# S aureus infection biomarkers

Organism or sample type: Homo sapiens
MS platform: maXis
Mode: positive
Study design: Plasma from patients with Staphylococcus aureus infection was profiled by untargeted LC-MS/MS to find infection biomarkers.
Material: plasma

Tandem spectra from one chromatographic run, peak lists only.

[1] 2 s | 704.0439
392.8686;54|602.0245;120|
644.0101;1000|645.0154;194

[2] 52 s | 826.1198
146.0597;52|188.0699;460|
189.0717;53|205.0967;109|
622.0295;1000|623.0321;131

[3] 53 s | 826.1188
188.0700;447|189.0741;42|
205.0964;111|622.0291;1000|
623.0297;133

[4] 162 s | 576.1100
107.0763;74|138.0544;1000|
139.0594;93|152.0703;108|
153.0578;55|153.0804;311|
159.0261;62|170.0796;125|
200.0360;997|201.0374;163|
210.9960;74

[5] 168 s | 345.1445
84.9519;48|164.0657;45|
188.0054;50|188.0726;48|
196.1152;60|197.1052;43|
198.0897;55|205.1548;46|
208.0814;57|210.0492;42|
212.1060;120|222.0768;41|
225.1009;202|226.0849;469|
227.0879;87|227.1122;64|
240.1028;262|243.1137;214|
254.0794;1000|255.0837;162|
256.0960;46|267.1172;70|
268.0943;553|269.1026;135|
281.0893;47|285.1186;109|
299.1360;55

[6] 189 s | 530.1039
110.0592;109|126.0511;49|
138.0545;308|156.0648;63|
170.0268;178|171.0294;45|
185.0512;119|320.0847;41|
321.0912;61|354.0708;1000|
355.0778;145|356.0688;139|
530.1021;46

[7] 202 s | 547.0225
129.1035;156|180.1047;48|
184.1069;48|185.0941;52|
198.1263;43|210.1289;45|
213.0859;55|216.1339;55|
222.1267;54|226.1171;118|
227.0743;41|227.1263;49|
238.1210;208|239.1299;161|
271.1209;50|284.1067;42|
305.1135;41|355.1112;1000|
356.1114;190|373.0331;55|
373.1201;640|374.1215;168|
494.0030;59|499.2313;45

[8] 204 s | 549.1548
85.0321;55|102.0589;43|
120.0797;52|129.1015;172|
191.1175;44|209.0957;45|
210.1233;88|213.0872;92|
226.1183;51|238.1229;178|
239.0962;41|239.1251;188|
240.1352;53|244.1331;42|
271.1227;61|355.1104;1000|
356.1129;193|373.1202;559|
374.1255;73|549.1594;43

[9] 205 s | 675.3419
84.0825;131|102.0548;67|
110.0719;75|129.1013;1000|
139.0829;85|171.1121;76|
180.1110;64|184.1048;95|
185.0950;106|198.1207;109|
209.0939;99|213.0832;370|
215.1468;89|219.0807;65|
222.1223;81|226.1187;378|
230.1141;67|240.1338;86|
244.1252;283|245.0898;82|
260.2007;104|314.1762;124|
318.1054;75|332.1342;74|
344.1318;189|344.2238;75|
347.2215;68|391.2010;131|
399.1849;70|415.1511;82|
475.3242;143|502.2571;79|
526.2065;73|544.2055;77|
586.2612;66|675.3330;79

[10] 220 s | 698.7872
120.0800;1000|121.0811;143|
159.0747;94|177.0861;984|
178.0911;86|207.1134;209|
212.0701;42|214.1187;55|
217.0950;46|230.0775;131|
235.1078;302|236.1106;50|
240.1320;182|244.0896;108|
267.1467;74|268.1311;108|
299.1036;44|306.1451;57|
324.1564;126|327.0931;68|
337.1469;129|344.1198;90|
354.1708;70|359.1191;78|
382.1706;185|383.1671;56|
430.1537;64|479.1924;62|
480.1739;64|497.1978;286|
498.1981;86|566.2171;66|
576.2075;57|593.2339;50|
594.2186;90|611.2363;98

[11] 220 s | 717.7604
110.0722;60|120.0796;938|
129.1053;59|177.0875;335|
207.1121;90|230.0807;57|
235.1075;117|240.1368;174|
268.1266;75|324.1503;55|
337.1463;62|382.1815;68|
437.1466;93|454.1538;55|
469.6598;65|470.1648;73|
483.1439;99|536.1799;86|
542.6967;75|552.1357;64|
552.1779;126|584.2126;61|
638.7279;58|647.2075;71|
649.1832;151|650.1914;85|
673.2388;84|673.7367;126|
682.2420;151|682.7388;100|
695.2274;74|708.7563;124|
709.2466;76|709.7513;57|
710.2550;59|717.7645;1000

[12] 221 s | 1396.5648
244.0958;150|359.1196;94|
373.1395;123|382.1729;200|
430.1641;107|497.2013;295|
566.2267;123|593.2408;104|
594.2194;92|611.2397;373|
612.2377;163|657.2908;285|
706.2456;107|722.2742;120|
723.2564;126|740.2860;1000|
741.2914;416|786.3320;116|
834.3052;90|852.3041;260|
869.3327;498|870.3332;277|
909.3351;300|910.3160;113|
926.3485;511|927.3448;353|
1028.4036;157|1045.4276;165|
1073.4175;491|1074.4144;310|
1075.4166;165|1220.4895;193|
1221.4879;161|1222.4828;90|
1379.5591;90|1380.5909;94

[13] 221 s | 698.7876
120.0802;1000|121.0821;76|
159.0753;43|169.0621;45|
177.0865;711|178.0870;55|
185.0544;57|187.0659;42|
207.1132;170|226.0802;45|
230.0767;110|235.1056;182|
240.1320;145|244.0915;60|
267.1500;54|268.1321;71|
298.1014;47|306.1464;53|
316.1160;87|324.1527;70|
327.0887;93|337.1490;159|
344.1187;65|354.1784;75|
359.1158;54|382.1712;112|
456.1337;51|473.1619;44|
480.1777;45|497.2003;138|
576.2018;45|594.2107;69|
595.2112;44|611.2460;80|
612.2383;55|695.2671;50

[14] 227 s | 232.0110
118.0515;40|121.0400;41|
133.0397;201|134.0468;1000|
135.0506;58|136.0091;43|
149.0341;721|150.0419;447|
164.0035;61|165.0106;54|
181.0075;108|182.0115;79|
184.0425;292|199.0306;517|
200.0382;543|201.0411;60|
232.0110;290

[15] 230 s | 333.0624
161.0959;44|184.0754;56|
186.0853;46|189.1241;41|
193.0764;69|197.0754;47|
198.0775;119|202.9569;45|
209.1065;67|211.0887;63|
212.0962;202|213.1007;261|
214.1008;43|216.1218;45|
225.0626;98|226.0724;418|
227.0827;51|227.1162;122|
229.0964;98|229.1349;53|
240.0858;165|241.0957;1000|
242.1030;79|255.1147;126|
256.1143;104|257.1281;121|
283.1034;113|331.2016;78|
333.0598;81

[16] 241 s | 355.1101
104.0526;87|119.0749;59|
126.0534;52|132.0814;1000|
133.0860;251|134.0980;140|
161.1301;52|179.9867;55|
249.1292;56|355.1132;172

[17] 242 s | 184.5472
90.9059;46|106.0668;89|
110.0062;71|110.0613;72|
134.0423;57|136.0398;197|
137.0161;294|138.0219;113|
138.0538;572|139.0598;49|
153.9931;49|154.0516;273|
165.0096;422|166.0185;1000|
167.0226;181

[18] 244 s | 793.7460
101.0700;136|110.0729;81|
141.1016;74|169.1344;74|
183.1480;324|184.1512;67|
185.0539;123|185.0922;157|
197.1293;153|203.0647;139|
211.1447;294|212.1479;81|
213.0863;1000|214.0880;146|
228.1718;65|230.1141;109|
231.0582;165|238.1215;81|
242.1531;78|282.1071;65|
284.1234;459|285.1213;64|
298.1708;72|310.1058;65|
328.1097;73|339.2020;384|
381.1808;67|399.1516;80|
425.1319;75|443.1414;166|
514.1771;261|515.1805;64|
622.3151;72|763.9199;167|
764.4373;148|764.9240;84

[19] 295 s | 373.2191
159.1171;121|161.0607;54|
161.1351;75|171.0982;56|
202.9768;53|235.9837;51|
243.1207;1000|244.1241;102|
247.8480;53|257.1338;65|
267.9403;51|269.9382;56|
292.9908;52|295.2167;51|
297.9903;50|373.2156;571

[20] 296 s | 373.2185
243.1194;1000|244.1237;136|
257.1438;40|373.2176;469

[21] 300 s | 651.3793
175.0906;62|192.1035;127|
207.1110;58|216.0961;53|
218.1179;126|233.0383;63|
234.1124;1000|235.1138;279|
236.1262;302|299.1297;73|
313.1394;47|342.1413;50|
343.1674;123|359.1980;152|
360.2104;56|441.0037;51|
473.3197;114|475.3052;71|
475.3413;91|476.3315;48|
651.3882;334

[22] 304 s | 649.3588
120.0808;46|192.1049;117|
217.1074;52|218.1086;64|
234.0683;49|234.1113;1000|
235.0799;62|235.1182;158|
236.1250;200|301.1206;56|
317.1855;48|359.1984;154|
399.1896;57|475.2928;50|
524.2770;46|591.2459;56

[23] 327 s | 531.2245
190.9509;43|198.9859;52|
199.0299;47|309.1838;404|
310.1753;57|355.1467;105|
355.1884;1000|356.1909;257|
365.1661;59|485.2172;145|
486.2145;57|531.2210;955

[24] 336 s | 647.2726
190.0869;66|205.0992;53|
255.1109;78|286.1261;63|
299.1382;1000|300.1438;154|
301.1216;88|327.1328;128|
329.1488;60|441.1614;150|
442.1724;45|443.1799;113|
647.2703;145

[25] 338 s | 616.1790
184.9656;56|228.1731;42|
313.1550;130|494.2486;61|
497.2247;84|498.1472;75|
557.1710;384|558.1689;139|
559.1713;57|614.1745;65|
616.1762;1000

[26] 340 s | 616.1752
131.1091;57|149.0170;70|
239.1212;53|285.1141;55|
313.1572;749|314.0879;71|
314.1576;188|490.2396;103|
498.1696;109|556.1666;82|
557.1105;74|557.1682;545|
558.1682;226|614.1697;82|
616.1784;1000

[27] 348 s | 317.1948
95.0490;178|97.0638;143|
113.0598;180|121.0274;53|
123.0428;45|138.9947;201|
141.0539;1000|142.0574;63|
169.0501;607|170.0551;68|
233.0356;114

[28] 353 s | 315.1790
95.0518;71|97.0269;49|
111.0459;78|125.0013;57|
125.0221;1000|126.0240;86|
139.0392;117|140.0399;49|
167.0328;312|168.0364;72|
181.0644;137|182.0722;601|
183.0758;93|194.9508;55|
217.0403;929|218.0431;118|
225.1260;54

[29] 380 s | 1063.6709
104.1067;177|184.0728;400|
502.3287;49|520.3390;1000|
521.3423;266|522.3451;46|
526.3293;44|544.3394;939|
545.3425;265|546.3458;50|
1063.6709;267

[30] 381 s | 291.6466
86.0944;55|104.1066;410|
112.9906;87|117.0663;52|
118.9201;77|125.0005;176|
131.0003;54|136.9295;99|
149.0104;113|154.9407;163|
162.9483;100|163.0122;51|
166.0620;46|167.0168;41|
172.9527;130|180.9582;109|
181.0245;104|184.0721;1000|
190.9615;345|192.9563;66|
198.9685;210|210.9669;66|
216.9781;600|217.9782;53|
228.9784;301|240.0942;51|
246.9876;44|258.0396;55

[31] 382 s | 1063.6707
104.1069;260|184.0736;526|
502.3342;52|520.3452;1000|
521.3485;256|522.3490;45|
526.3353;47|542.3278;56|
544.3455;937|545.3487;260|
546.3519;48|1063.6742;193

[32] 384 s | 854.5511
104.1067;392|146.9820;79|
483.2481;912|484.2519;279|
542.3215;1000|543.3248;353|
544.3260;53

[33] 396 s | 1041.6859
104.1065;344|184.0723;675|
459.2431;57|478.3269;59|
496.3391;1000|497.3396;291|
498.3433;41|518.3217;215|
528.3411;49|544.3365;78|
545.3401;42|546.3553;882|
547.3586;232|1041.6864;96

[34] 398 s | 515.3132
95.0872;42|104.1064;540|
133.0851;49|146.9798;243|
177.1212;41|184.0761;219|
216.9803;63|240.0965;83|
308.9404;45|313.2747;363|
335.2589;40|415.2075;48|
459.1872;51|459.2460;1000|
460.2502;41|478.3297;79

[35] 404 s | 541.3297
104.1069;574|146.9809;176|
184.0739;149|216.9794;68|
240.1021;40|339.2883;263|
475.2133;109|485.2627;1000|
486.2698;52|504.3447;156

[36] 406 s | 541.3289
104.1063;469|146.9816;198|
184.0727;208|216.9785;66|
240.0950;45|339.2199;58|
339.2875;281|475.2091;80|
485.2621;1000|486.2691;71|
504.3416;128

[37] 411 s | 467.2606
97.0848;55|105.0701;55|
140.0648;65|184.0730;127|
186.0726;51|215.1804;64|
285.2481;54|292.2957;285|
293.3019;87|309.2143;52|
310.3121;176|312.0311;58|
319.1912;54|337.1989;56|
384.2019;51|411.1895;56|
465.2461;199|467.2607;1000

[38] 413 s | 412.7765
86.0920;62|98.9861;124|
105.0624;51|110.9747;50|
124.9973;105|137.0466;70|
163.0178;190|184.0683;235|
198.9767;51|214.9386;68|
216.9804;128|250.9187;60|
311.2874;69|319.1932;199|
331.2123;51|337.1418;56|
337.2048;1000|338.2100;244|
339.2232;124|341.2362;77|
349.2365;54|355.1832;51|
355.2129;119|357.2378;70|
359.2498;65

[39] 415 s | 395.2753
86.0955;135|95.0827;54|
98.9860;135|99.0470;57|
104.1077;130|112.9878;54|
124.9963;160|155.0148;82|
184.0724;1000|236.2374;230|
256.9352;80|264.2665;206|
340.3495;65|395.2753;426

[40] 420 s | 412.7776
86.0956;147|109.1039;66|
124.9979;162|155.0129;60|
163.0150;167|184.0749;92|
190.9596;53|216.9736;89|
256.0091;57|319.1967;260|
320.2051;72|337.2045;1000|
338.2055;214|339.2181;131|
341.2306;95|355.2124;158|
357.2233;92|359.2411;89
